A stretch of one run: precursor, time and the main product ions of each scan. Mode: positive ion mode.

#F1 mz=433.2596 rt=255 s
{"msms": {"119.084": 7,"125.062": 2,"175.016": 3,"223.050": 4,"335.180": 7,"415.344": 2,"415.369": 6,"416.219": 35,"433.262": 100}}

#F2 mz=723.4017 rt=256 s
{"msms": {"59.062": 9,"184.073": 1,"219.174": 2,"292.241": 1,"641.271": 7,"663.437": 2,"663.450": 3,"665.338": 1,"705.495": 1,"723.401": 100}}

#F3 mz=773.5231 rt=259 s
{"msms": {"184.073": 9,"185.077": 1,"219.172": 1,"590.476": 1,"632.507": 1,"713.412": 2,"713.504": 1,"755.490": 1,"755.538": 4,"755.574": 2,"756.383": 2,"756.557": 1,"756.602": 1,"773.526": 100}}

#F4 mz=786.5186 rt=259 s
{"msms": {"59.061": 3,"184.073": 62,"726.311": 2,"726.405": 2,"768.489": 4,"768.552": 14,"768.581": 2,"783.965": 2,"786.517": 100}}

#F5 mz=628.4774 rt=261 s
{"msms": {"104.107": 1,"133.065": 3,"177.090": 46,"415.235": 10,"569.356": 15,"626.426": 2,"628.480": 100}}

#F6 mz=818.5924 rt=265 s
{"msms": {"184.072": 18,"635.466": 3,"678.474": 1,"718.504": 1,"759.457": 4,"759.484": 1,"800.581": 16,"815.921": 1,"815.943": 1,"818.589": 100}}

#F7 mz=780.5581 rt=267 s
{"msms": {"184.072": 13,"524.314": 1,"575.509": 2,"597.496": 8,"721.485": 9,"762.556": 1,"778.038": 1,"780.553": 100}}

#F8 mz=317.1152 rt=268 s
{"msms": {"98.974": 16,"256.964": 59,"274.974": 29,"317.119": 100}}

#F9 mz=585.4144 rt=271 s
{"msms": {"133.063": 1,"134.066": 1,"177.090": 12,"178.094": 4,"303.227": 1,"371.207": 1,"372.206": 1,"525.147": 1,"525.195": 2,"549.489": 1,"567.433": 2,"568.436": 2,"583.576": 1,"585.414": 100}}

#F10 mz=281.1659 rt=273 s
{"msms": {"57.071": 4,"121.031": 6,"122.032": 5,"123.033": 6,"149.022": 58,"150.026": 81,"151.028": 100,"161.034": 4,"205.081": 6,"206.087": 7,"207.088": 15,"281.166": 7}}

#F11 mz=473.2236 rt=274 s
{"msms": {"147.019": 13,"147.116": 4,"165.030": 5,"210.991": 4,"229.001": 5,"305.033": 5,"361.095": 10,"417.159": 100,"473.221": 41}}

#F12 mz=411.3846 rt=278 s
{"msms": {"67.058": 6,"69.071": 6,"83.085": 3,"109.100": 59,"111.117": 3,"121.100": 6,"127.105": 3,"127.112": 20,"219.207": 2,"329.242": 7,"351.259": 12,"379.320": 19,"379.358": 12,"393.372": 34,"411.379": 100}}

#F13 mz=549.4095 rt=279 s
{"msms": {"109.104": 2,"119.084": 3,"123.116": 2,"133.099": 6,"135.116": 2,"137.093": 6,"157.099": 4,"173.131": 4,"194.111": 2,"223.150": 9,"225.163": 3,"261.159": 2,"267.214": 4,"269.192": 6,"283.206": 6,"317.106": 11,"335.118": 2,"347.237": 5,"377.077": 6,"413.282": 3,"443.411": 4,"467.255": 6,"469.338": 3,"489.230": 9,"489.255": 13,"507.264": 14,"517.421": 6,"549.414": 100}}

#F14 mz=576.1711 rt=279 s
{"msms": {"88.111": 4,"102.128": 3,"279.229": 5,"299.021": 15,"315.058": 7,"423.027": 8,"463.048": 39,"479.079": 100,"481.059": 11,"497.088": 18,"520.110": 100,"523.445": 6,"523.466": 4,"541.458": 13,"559.349": 4,"559.472": 47,"576.166": 69}}

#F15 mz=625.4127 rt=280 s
{"msms": {"119.085": 17,"223.048": 5,"224.047": 5,"271.208": 9,"279.114": 10,"335.177": 8,"337.186": 4,"397.062": 3,"453.120": 14,"509.184": 40,"512.191": 3,"513.194": 15,"565.203": 3,"565.247": 100,"569.261": 8,"625.407": 58}}

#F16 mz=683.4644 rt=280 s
{"msms": {"336.180": 3,"454.128": 4,"510.190": 14,"511.191": 19,"566.250": 10,"567.254": 17,"621.310": 3,"622.315": 15,"623.318": 100,"643.291": 11,"683.465": 4}}

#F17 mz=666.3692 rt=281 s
{"msms": {"433.152": 3,"509.185": 12,"565.248": 9,"621.310": 100,"666.369": 91}}

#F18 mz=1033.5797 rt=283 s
{"msms": {"413.267": 47,"643.294": 82,"763.493": 3,"1033.572": 100}}

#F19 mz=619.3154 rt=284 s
{"msms": {"141.069": 6,"175.014": 5,"184.074": 5,"213.161": 7,"215.141": 3,"223.050": 16,"241.060": 8,"243.170": 4,"267.116": 9,"271.206": 12,"279.112": 24,"279.125": 7,"335.177": 13,"377.093": 8,"431.123": 8,"431.143": 18,"453.121": 22,"509.194": 100,"525.887": 18,"542.907": 6,"542.930": 12,"565.237": 15,"565.256": 49,"601.523": 26}}

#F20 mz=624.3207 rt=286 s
{"msms": {"216.146": 1,"223.052": 3,"224.055": 3,"225.058": 2,"271.205": 1,"272.209": 2,"273.213": 1,"279.115": 2,"280.118": 2,"281.121": 2,"282.123": 1,"336.181": 2,"337.184": 2,"338.187": 1,"434.158": 1,"435.161": 2,"436.163": 2,"454.127": 1,"455.130": 4,"456.132": 4,"509.185": 1,"510.189": 2,"511.192": 10,"512.195": 15,"567.255": 4,"568.258": 11,"621.309": 1,"624.322": 100}}

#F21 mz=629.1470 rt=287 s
{"msms": {"224.058": 40,"225.050": 13,"283.262": 23,"293.212": 38,"454.122": 19,"455.133": 58,"511.200": 51,"568.260": 21,"569.258": 54,"569.279": 43,"569.368": 43,"588.237": 11,"611.422": 33,"611.475": 100,"611.568": 11,"624.323": 56}}

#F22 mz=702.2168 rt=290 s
{"msms": {"149.044": 2,"184.074": 5,"207.032": 4,"221.083": 2,"223.063": 16,"266.999": 10,"281.050": 15,"285.009": 5,"297.082": 14,"299.062": 3,"315.094": 4,"341.017": 27,"355.070": 64,"359.029": 7,"371.101": 66,"415.034": 2,"429.090": 47,"445.119": 42,"463.137": 3,"503.108": 3,"519.136": 3,"643.298": 8,"644.296": 51,"651.149": 3,"667.176": 12,"702.215": 100}}

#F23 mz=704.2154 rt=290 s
{"msms": {"184.072": 6,"341.019": 3,"343.017": 4,"355.069": 7,"356.070": 5,"357.068": 10,"371.100": 6,"372.103": 5,"373.099": 12,"429.091": 4,"430.089": 4,"431.090": 9,"445.121": 5,"446.122": 4,"447.118": 8,"643.288": 10,"644.297": 100,"669.175": 6,"704.215": 36}}

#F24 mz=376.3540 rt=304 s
{"msms": {"88.118": 1,"149.092": 1,"215.089": 2,"256.964": 17,"274.974": 11,"341.317": 9,"376.354": 100}}

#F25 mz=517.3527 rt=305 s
{"msms": {"163.037": 2,"429.337": 6,"431.305": 2,"431.323": 2,"456.939": 1,"457.336": 1,"467.356": 1,"473.360": 1,"485.360": 9,"485.387": 1,"489.355": 1,"499.376": 12,"499.444": 3,"517.351": 100}}

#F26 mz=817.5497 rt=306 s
{"msms": {"163.111": 5,"179.106": 3,"184.073": 6,"219.173": 16,"364.188": 5,"470.226": 5,"514.452": 2,"526.289": 6,"576.269": 5,"632.335": 11,"638.458": 2,"670.392": 3,"688.396": 38,"697.533": 2,"744.457": 17,"757.535": 2,"800.519": 11,"817.557": 100}}

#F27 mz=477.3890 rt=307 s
{"msms": {"59.063": 2,"95.087": 2,"181.086": 5,"193.085": 6,"215.145": 3,"223.056": 8,"241.058": 3,"250.178": 5,"271.216": 5,"279.114": 13,"305.041": 5,"335.175": 32,"361.094": 21,"400.989": 6,"403.354": 8,"417.155": 50,"417.379": 4,"427.368": 4,"445.366": 54,"477.391": 100}}

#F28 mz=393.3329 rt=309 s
{"msms": {"57.079": 1,"72.091": 1,"79.055": 1,"109.103": 1,"122.032": 1,"149.022": 31,"150.025": 20,"151.027": 12,"167.034": 5,"168.037": 1,"169.040": 2,"184.072": 4,"281.169": 3,"361.302": 3,"375.317": 5,"393.334": 100}}

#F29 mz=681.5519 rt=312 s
{"msms": {"468.474": 3,"474.467": 2,"492.481": 2,"498.486": 20,"565.247": 1,"621.313": 6,"622.479": 37,"681.553": 100}}

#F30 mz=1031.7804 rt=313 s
{"msms": {"104.108": 1,"664.986": 3,"694.524": 23,"695.019": 5,"697.526": 9,"786.050": 3,"837.479": 5,"838.484": 2,"856.580": 26,"971.451": 3,"1031.791": 100}}

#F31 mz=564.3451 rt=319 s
{"msms": {"203.143": 6,"217.157": 4,"219.173": 74,"260.164": 30,"346.175": 48,"564.343": 100}}

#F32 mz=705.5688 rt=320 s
{"msms": {"184.073": 31,"185.077": 13,"186.078": 14,"187.081": 3,"188.086": 1,"219.175": 3,"632.332": 3,"688.401": 2,"705.568": 100}}

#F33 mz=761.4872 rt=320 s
{"msms": {"86.097": 5,"184.072": 27,"185.075": 5,"219.173": 39,"444.212": 3,"472.781": 7,"540.475": 22,"541.474": 13,"632.329": 16,"651.423": 6,"664.465": 57,"665.464": 7,"680.423": 11,"688.397": 13,"701.991": 11,"702.487": 5,"703.557": 9,"720.540": 8,"723.542": 100,"724.544": 25,"731.524": 49,"732.026": 24,"740.445": 8,"741.456": 4,"744.453": 12,"761.487": 42}}

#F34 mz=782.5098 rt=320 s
{"msms": {"184.072": 30,"203.149": 1,"219.173": 12,"260.165": 6,"303.168": 4,"345.078": 2,"346.173": 8,"540.473": 3,"541.486": 5,"564.349": 7,"599.493": 5,"664.469": 4,"665.469": 8,"700.492": 3,"707.572": 1,"723.471": 3,"723.517": 2,"723.544": 2,"724.546": 18,"764.557": 7,"764.587": 1,"782.516": 100}}

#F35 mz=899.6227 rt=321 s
{"msms": {"100.108": 4,"100.116": 6,"184.073": 1,"298.992": 3,"665.510": 13,"680.321": 3,"723.538": 4,"724.545": 4,"839.488": 14,"839.580": 6,"899.622": 100}}

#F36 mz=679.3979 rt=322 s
{"msms": {"59.063": 5,"125.000": 3,"184.073": 100,"185.077": 17,"621.351": 7,"679.403": 87}}

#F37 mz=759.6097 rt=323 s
{"msms": {"184.072": 75,"185.076": 5,"576.497": 8,"700.483": 6,"701.562": 100}}

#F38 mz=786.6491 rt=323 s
{"msms": {"71.074": 1,"86.098": 5,"184.073": 10,"185.075": 1,"198.088": 3,"219.173": 1,"350.174": 3,"568.343": 4,"715.583": 3,"726.560": 1,"728.522": 1,"768.586": 4,"784.085": 1,"784.119": 1,"786.651": 100}}

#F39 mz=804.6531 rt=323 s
{"msms": {"86.098": 1,"104.107": 6,"184.073": 23,"185.074": 2,"219.177": 2,"350.185": 3,"351.189": 1,"413.271": 7,"414.271": 6,"444.211": 3,"541.473": 3,"569.347": 1,"621.482": 7,"621.516": 2,"723.537": 8,"723.559": 1,"724.552": 3,"745.031": 1,"745.478": 11,"786.601": 13,"787.523": 2,"799.511": 1,"804.664": 100}}

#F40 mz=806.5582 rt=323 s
{"msms": {"184.073": 15,"222.090": 2,"282.112": 1,"341.125": 1,"354.131": 1,"537.345": 3,"540.483": 1,"541.479": 3,"550.355": 1,"569.339": 1,"606.409": 2,"621.449": 1,"623.502": 3,"642.421": 1,"649.434": 1,"650.443": 3,"653.427": 1,"660.458": 1,"661.471": 10,"664.472": 1,"665.474": 5,"689.465": 1,"723.546": 2,"724.547": 14,"747.503": 8,"760.554": 2,"788.527": 1,"806.563": 100}}

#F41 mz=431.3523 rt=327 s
{"msms": {"57.072": 2,"137.058": 3,"151.075": 6,"163.110": 3,"164.114": 3,"165.055": 3,"165.090": 17,"166.094": 12,"167.070": 30,"167.095": 4,"175.112": 3,"177.089": 3,"178.094": 2,"179.070": 2,"189.091": 2,"189.126": 2,"192.109": 2,"193.086": 3,"203.106": 2,"205.122": 2,"207.101": 4,"207.130": 2,"221.118": 2,"235.133": 2,"403.358": 4,"413.345": 4,"413.372": 2,"431.356": 100}}

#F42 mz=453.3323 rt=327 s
{"msms": {"187.036": 27,"392.943": 1,"417.366": 2,"420.355": 1,"435.382": 13,"436.376": 1,"453.336": 100}}

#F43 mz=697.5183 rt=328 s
{"msms": {"474.469": 1,"514.461": 19,"638.455": 26,"697.527": 100}}

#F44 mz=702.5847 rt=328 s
{"msms": {"184.074": 100,"185.076": 17}}

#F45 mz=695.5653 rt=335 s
{"msms": {"482.491": 3,"488.486": 2,"506.495": 1,"512.501": 18,"580.539": 3,"636.494": 33,"695.568": 100}}

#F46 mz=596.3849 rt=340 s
{"msms": {"327.080": 12,"383.140": 29,"439.204": 100,"495.268": 46,"551.327": 36,"578.544": 11,"596.383": 93}}

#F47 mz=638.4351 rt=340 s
{"msms": {"88.113": 23,"223.049": 4,"279.114": 9,"335.180": 3,"453.116": 5,"509.185": 24,"565.248": 13,"621.311": 100,"638.433": 93}}

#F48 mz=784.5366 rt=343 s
{"msms": {"184.073": 52,"186.078": 4,"187.080": 4,"203.142": 4,"219.174": 100,"601.482": 13,"725.453": 6,"725.482": 5,"726.560": 3,"741.445": 9,"766.539": 7,"766.577": 6}}

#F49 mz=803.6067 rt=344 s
{"msms": {"146.981": 3,"184.072": 11,"219.174": 100,"220.177": 82,"221.180": 20,"598.494": 4,"619.471": 7,"620.474": 48,"743.465": 5,"744.466": 45,"786.531": 23}}

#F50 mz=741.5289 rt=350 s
{"msms": {"162.956": 2,"184.074": 12,"536.480": 1,"558.464": 2,"600.504": 1,"682.460": 20,"723.589": 1,"725.561": 2,"726.563": 2,"741.534": 100}}

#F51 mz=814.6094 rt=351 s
{"msms": {"184.073": 38,"341.304": 3,"609.488": 5,"627.537": 22,"628.549": 3,"631.471": 33,"673.507": 5,"755.462": 30,"756.555": 100,"782.548": 3,"785.040": 4,"796.615": 12,"814.621": 40}}

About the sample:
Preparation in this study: Serum lipid extraction.
Run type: pooled QC
Method: LC-QTOF positive mode
Data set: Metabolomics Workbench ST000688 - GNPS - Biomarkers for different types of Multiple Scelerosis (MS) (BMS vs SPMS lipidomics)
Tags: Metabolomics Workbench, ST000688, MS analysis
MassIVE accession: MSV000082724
